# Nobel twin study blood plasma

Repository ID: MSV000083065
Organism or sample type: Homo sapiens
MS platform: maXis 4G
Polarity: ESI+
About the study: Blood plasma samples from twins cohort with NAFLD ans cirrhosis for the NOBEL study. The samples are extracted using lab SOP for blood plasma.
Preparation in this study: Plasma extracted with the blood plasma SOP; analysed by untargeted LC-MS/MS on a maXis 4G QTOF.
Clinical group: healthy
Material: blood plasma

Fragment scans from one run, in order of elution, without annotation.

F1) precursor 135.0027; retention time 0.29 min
135.003 (100%); 126.904 (3%); 119.031 (1%); 119.011 (3%); 118.062 (2%); 110.033 (2%); 89.105 (1%); 88.103 (3%); 87.097 (2%); 86.096 (24%)

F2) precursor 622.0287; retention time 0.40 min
622.028 (100%); 558.020 (6%); 541.012 (4%); 540.007 (11%); 478.994 (3%); 477.990 (6%); 475.989 (5%); 457.984 (3%); 455.978 (3%); 331.950 (5%); 329.958 (4%); 309.952 (4%); 291.942 (3%); 288.937 (4%); 274.923 (3%); 269.936 (5%); 260.973 (3%); 248.939 (3%); 248.915 (3%); 246.916 (3%); 242.884 (3%); 228.905 (4%); 227.923 (6%); 212.920 (3%); 203.061 (3%); 188.952 (3%); 184.966 (3%); 176.065 (8%)

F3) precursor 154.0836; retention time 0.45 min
147.998 (51%); 136.013 (30%); 134.989 (97%); 133.050 (28%); 132.987 (45%); 131.161 (38%); 128.026 (83%); 128.002 (26%); 125.062 (36%); 117.956 (63%); 110.068 (50%); 110.034 (42%); 106.986 (51%); 104.869 (42%); 93.055 (100%); 78.997 (43%)

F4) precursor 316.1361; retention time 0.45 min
316.138 (100%); 292.998 (5%); 272.942 (4%); 264.036 (9%); 260.922 (4%); 259.841 (6%); 250.023 (5%); 243.904 (5%); 240.963 (7%); 238.870 (4%); 237.124 (4%); 230.019 (5%); 226.108 (6%); 213.001 (7%); 196.089 (9%); 190.945 (7%); 176.069 (13%); 168.098 (6%); 165.059 (5%); 158.920 (5%); 154.085 (8%); 149.019 (20%); 143.039 (13%); 138.055 (5%); 134.999 (4%); 132.100 (24%); 86.095 (9%); 80.947 (17%)

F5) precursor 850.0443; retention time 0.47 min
850.042 (16%); 809.005 (18%); 808.003 (100%); 790.981 (7%); 754.559 (8%); 655.955 (9%); 619.036 (8%); 526.776 (8%); 451.961 (10%); 450.938 (9%); 442.000 (8%); 429.961 (7%); 378.974 (15%); 344.956 (10%); 328.967 (12%); 323.911 (8%); 319.932 (16%); 317.942 (13%); 300.914 (9%); 248.924 (20%); 245.939 (15%); 243.944 (15%); 235.977 (13%); 212.991 (8%); 176.067 (8%); 175.989 (23%); 171.068 (12%); 151.988 (7%)

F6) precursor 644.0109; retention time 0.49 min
644.010 (100%); 539.941 (11%); 538.824 (7%); 526.082 (9%); 521.074 (9%); 510.036 (6%); 481.221 (9%); 456.950 (14%); 437.124 (7%); 423.143 (8%); 420.183 (6%); 369.980 (6%); 347.906 (12%); 327.101 (7%); 312.845 (11%); 284.930 (8%); 283.121 (10%); 245.937 (10%); 234.982 (8%); 228.971 (7%); 226.047 (9%); 214.002 (9%); 210.045 (8%); 204.068 (9%); 180.994 (10%); 176.068 (9%); 164.916 (8%); 80.946 (8%)

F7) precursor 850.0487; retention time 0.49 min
850.048 (9%); 809.001 (16%); 807.999 (100%); 779.017 (7%); 737.583 (5%); 681.888 (7%); 675.982 (7%); 668.846 (5%); 655.974 (8%); 564.791 (5%); 543.951 (8%); 511.950 (6%); 457.952 (6%); 337.939 (8%); 334.143 (5%); 317.943 (5%); 316.139 (5%); 295.942 (5%); 256.974 (7%); 254.963 (7%); 247.990 (5%); 227.925 (6%); 226.042 (12%); 215.962 (8%); 204.056 (6%); 203.048 (5%); 176.067 (16%); 154.088 (6%)

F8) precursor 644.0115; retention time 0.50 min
644.008 (100%); 621.064 (4%); 607.018 (6%); 605.180 (6%); 557.836 (8%); 533.056 (6%); 523.110 (6%); 468.085 (6%); 464.859 (7%); 424.086 (11%); 412.165 (4%); 397.052 (4%); 385.115 (8%); 375.405 (8%); 332.102 (5%); 321.832 (4%); 300.928 (4%); 285.179 (9%); 280.090 (4%); 249.054 (6%); 244.904 (5%); 227.053 (6%); 221.017 (5%); 212.037 (5%); 204.060 (6%); 203.055 (11%); 176.067 (19%); 143.067 (5%)

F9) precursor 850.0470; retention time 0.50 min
850.054 (12%); 808.978 (9%); 808.002 (100%); 807.796 (6%); 676.983 (6%); 675.979 (11%); 646.254 (8%); 639.890 (6%); 631.595 (6%); 583.981 (8%); 471.962 (6%); 451.968 (6%); 402.859 (6%); 319.934 (6%); 318.930 (7%); 317.931 (8%); 307.972 (6%); 299.932 (8%); 271.919 (6%); 245.934 (6%); 228.904 (6%); 226.043 (11%); 225.925 (7%); 215.976 (5%); 210.918 (6%); 177.069 (6%); 176.064 (12%); 154.040 (6%)

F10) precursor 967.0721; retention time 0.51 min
952.043 (5%); 935.780 (5%); 923.026 (11%); 922.008 (100%); 921.940 (7%); 921.848 (5%); 913.981 (5%); 796.902 (5%); 790.939 (7%); 790.008 (8%); 771.799 (5%); 677.960 (8%); 671.074 (5%); 652.097 (5%); 611.377 (5%); 584.593 (6%); 566.958 (5%); 505.879 (5%); 383.076 (6%); 376.868 (5%); 368.869 (6%); 351.933 (5%); 321.934 (7%); 268.939 (6%); 204.065 (11%); 203.050 (10%); 165.951 (6%); 154.087 (4%)

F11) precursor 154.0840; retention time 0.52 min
154.085 (100%); 134.992 (31%); 131.976 (7%); 129.988 (11%); 129.032 (12%); 126.063 (12%); 111.053 (14%); 111.038 (14%); 110.090 (11%); 108.024 (19%); 95.087 (9%)

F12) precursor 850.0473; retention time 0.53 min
850.041 (23%); 808.998 (12%); 808.001 (100%); 807.814 (9%); 807.071 (9%); 696.013 (12%); 675.557 (5%); 656.958 (5%); 649.957 (5%); 590.078 (5%); 588.975 (5%); 520.920 (6%); 507.974 (7%); 449.959 (5%); 445.025 (5%); 341.106 (6%); 299.924 (13%); 298.963 (6%); 285.178 (6%); 279.012 (5%); 248.916 (5%); 245.936 (6%); 226.925 (5%); 204.067 (5%); 203.056 (7%); 194.005 (5%); 186.961 (5%); 175.117 (5%)

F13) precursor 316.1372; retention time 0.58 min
316.138 (100%); 300.262 (8%); 298.114 (5%); 277.049 (14%); 272.140 (8%); 265.305 (14%); 257.249 (6%); 252.984 (5%); 247.021 (8%); 241.021 (12%); 231.993 (6%); 226.102 (6%); 202.069 (45%); 201.064 (9%); 196.093 (31%); 188.062 (10%); 184.117 (9%); 181.066 (11%); 173.038 (17%); 149.063 (11%); 149.019 (13%); 143.031 (16%); 139.081 (11%); 132.102 (35%); 123.043 (10%); 120.083 (24%); 115.032 (13%); 80.946 (14%)

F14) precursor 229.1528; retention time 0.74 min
216.971 (51%); 214.989 (71%); 186.951 (49%); 182.966 (35%); 170.965 (49%); 170.135 (52%); 168.064 (55%); 167.084 (71%); 158.961 (39%); 157.018 (16%); 145.957 (33%); 144.955 (100%); 124.074 (49%); 116.964 (36%); 116.072 (43%); 105.042 (56%); 102.969 (38%); 101.001 (46%); 84.953 (55%)

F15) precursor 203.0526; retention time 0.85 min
203.055 (58%); 194.029 (17%); 180.993 (16%); 179.017 (13%); 177.974 (19%); 177.008 (13%); 162.006 (21%); 161.097 (28%); 160.986 (29%); 160.967 (40%); 159.969 (100%); 154.964 (14%); 145.018 (18%); 144.998 (17%); 141.958 (48%); 138.948 (17%); 136.954 (39%); 135.115 (16%); 131.974 (15%); 123.079 (14%); 118.942 (29%); 117.949 (13%); 114.919 (14%); 113.964 (34%); 105.072 (15%); 102.968 (13%); 101.959 (12%); 84.959 (31%)

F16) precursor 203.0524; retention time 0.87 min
203.055 (95%); 191.974 (23%); 187.091 (15%); 178.996 (37%); 176.977 (15%); 163.926 (11%); 160.987 (36%); 160.968 (13%); 159.969 (100%); 145.063 (38%); 145.016 (12%); 143.997 (24%); 142.957 (15%); 141.957 (96%); 136.954 (48%); 136.886 (17%); 131.977 (11%); 120.940 (18%); 119.944 (13%); 118.942 (78%); 117.068 (17%); 115.965 (12%); 106.939 (19%); 100.930 (15%); 99.082 (18%); 97.968 (55%); 88.949 (20%); 84.960 (49%)

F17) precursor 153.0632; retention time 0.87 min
153.065 (100%); 136.071 (11%); 136.040 (25%); 135.943 (15%); 130.023 (15%); 121.997 (15%); 108.041 (14%); 107.956 (5%); 106.990 (14%); 97.006 (13%); 95.014 (9%); 93.034 (12%)

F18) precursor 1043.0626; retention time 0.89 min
1040.952 (6%); 977.893 (6%); 945.019 (7%); 943.983 (100%); 939.442 (11%); 923.002 (12%); 922.003 (18%); 837.767 (7%); 810.685 (6%); 727.918 (15%); 717.939 (6%); 679.004 (7%); 641.767 (10%); 544.870 (9%); 523.921 (10%); 519.389 (7%); 432.765 (7%); 412.038 (9%); 279.021 (8%); 255.968 (9%); 210.048 (13%); 203.052 (12%); 196.042 (8%); 190.944 (10%); 175.047 (6%); 129.053 (12%); 122.058 (28%); 122.021 (9%)

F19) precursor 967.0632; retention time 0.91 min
935.644 (11%); 924.051 (8%); 924.018 (8%); 923.036 (8%); 922.004 (100%); 917.092 (8%); 829.995 (8%); 707.087 (11%); 676.411 (8%); 674.734 (18%); 651.091 (9%); 643.995 (10%); 582.958 (8%); 574.938 (8%); 525.737 (10%); 449.061 (13%); 408.902 (8%); 365.919 (10%); 351.942 (12%); 345.971 (9%); 299.933 (11%); 266.922 (10%); 247.938 (12%); 246.922 (11%); 220.851 (15%); 210.050 (17%); 207.028 (10%); 185.944 (11%)

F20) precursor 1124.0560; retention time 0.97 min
1057.958 (10%); 1033.575 (13%); 944.980 (15%); 943.994 (50%); 923.039 (10%); 922.016 (17%); 906.796 (10%); 889.450 (13%); 874.492 (13%); 827.617 (10%); 798.582 (15%); 787.968 (11%); 748.063 (11%); 635.046 (10%); 528.953 (17%); 411.938 (10%); 363.004 (11%); 220.012 (18%); 209.099 (19%); 204.060 (19%); 203.051 (100%); 201.033 (12%); 200.035 (19%); 192.065 (10%); 189.065 (9%); 152.016 (13%); 132.052 (18%); 80.948 (11%)

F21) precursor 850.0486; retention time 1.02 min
809.007 (18%); 808.006 (100%); 807.830 (7%); 712.140 (10%); 712.060 (8%); 709.010 (9%); 611.843 (9%); 597.936 (8%); 583.028 (11%); 523.953 (10%); 472.068 (7%); 453.947 (9%); 451.952 (9%); 391.960 (10%); 357.946 (7%); 340.931 (12%); 319.889 (9%); 317.938 (13%); 298.939 (7%); 248.911 (8%); 247.927 (10%); 227.923 (12%); 221.113 (13%); 218.972 (16%); 210.050 (7%); 205.057 (10%); 201.077 (11%); 166.085 (8%)

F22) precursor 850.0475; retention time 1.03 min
850.042 (23%); 810.008 (6%); 808.998 (8%); 807.999 (100%); 807.928 (8%); 710.381 (6%); 675.976 (6%); 624.373 (8%); 572.813 (5%); 451.979 (6%); 430.941 (8%); 374.756 (6%); 318.900 (6%); 299.923 (6%); 292.103 (7%); 248.912 (11%); 245.938 (10%); 241.937 (5%); 240.122 (7%); 231.068 (6%); 226.916 (5%); 217.824 (8%); 210.049 (6%); 203.050 (19%); 175.994 (6%); 131.960 (6%); 127.081 (8%); 95.019 (8%)

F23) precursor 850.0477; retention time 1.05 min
850.046 (19%); 808.908 (6%); 808.004 (100%); 699.985 (7%); 675.973 (18%); 632.782 (7%); 626.011 (7%); 524.185 (9%); 517.189 (7%); 391.936 (9%); 368.985 (6%); 359.961 (13%); 357.945 (8%); 353.942 (8%); 336.845 (7%); 299.956 (7%); 299.923 (12%); 293.009 (9%); 279.057 (8%); 250.915 (12%); 245.935 (7%); 236.955 (6%); 234.966 (8%); 216.950 (9%); 216.931 (9%); 203.061 (9%); 141.049 (6%); 77.086 (7%)

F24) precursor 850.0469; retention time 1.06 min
850.047 (46%); 809.014 (12%); 808.003 (100%); 806.746 (7%); 695.975 (6%); 693.960 (6%); 676.919 (6%); 675.985 (8%); 657.947 (5%); 644.004 (5%); 579.719 (6%); 543.965 (7%); 503.956 (8%); 441.889 (6%); 392.035 (8%); 370.965 (6%); 348.964 (5%); 319.936 (5%); 290.955 (5%); 268.928 (8%); 267.998 (8%); 265.933 (5%); 246.918 (10%); 216.956 (5%); 187.944 (5%); 185.952 (5%); 167.939 (5%); 167.069 (8%)

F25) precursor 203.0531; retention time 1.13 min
191.985 (13%); 189.953 (13%); 182.985 (16%); 181.039 (35%); 178.998 (32%); 177.970 (12%); 160.988 (37%); 159.971 (81%); 158.008 (35%); 145.056 (15%); 145.020 (12%); 143.973 (13%); 143.005 (31%); 142.980 (44%); 141.956 (69%); 141.936 (14%); 136.948 (38%); 131.978 (10%); 125.989 (14%); 124.923 (7%); 118.941 (69%); 117.984 (19%); 114.965 (9%); 113.060 (13%); 99.949 (16%); 97.969 (63%); 95.085 (9%); 84.960 (100%)

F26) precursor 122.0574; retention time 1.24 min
122.057 (100%); 109.005 (9%); 103.111 (12%); 80.049 (11%)

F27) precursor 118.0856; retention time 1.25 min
118.087 (100%); 77.059 (8%); 75.043 (9%)

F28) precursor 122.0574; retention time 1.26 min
122.058 (100%); 104.116 (6%); 79.075 (18%)

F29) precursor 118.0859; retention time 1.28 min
118.086 (100%); 106.497 (11%)

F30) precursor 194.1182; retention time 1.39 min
168.930 (72%); 165.105 (26%); 164.041 (49%); 159.028 (68%); 153.025 (89%); 152.048 (98%); 150.057 (28%); 148.988 (64%); 146.996 (77%); 136.956 (94%); 135.038 (72%); 131.000 (70%); 121.062 (72%); 120.043 (100%); 118.942 (51%)
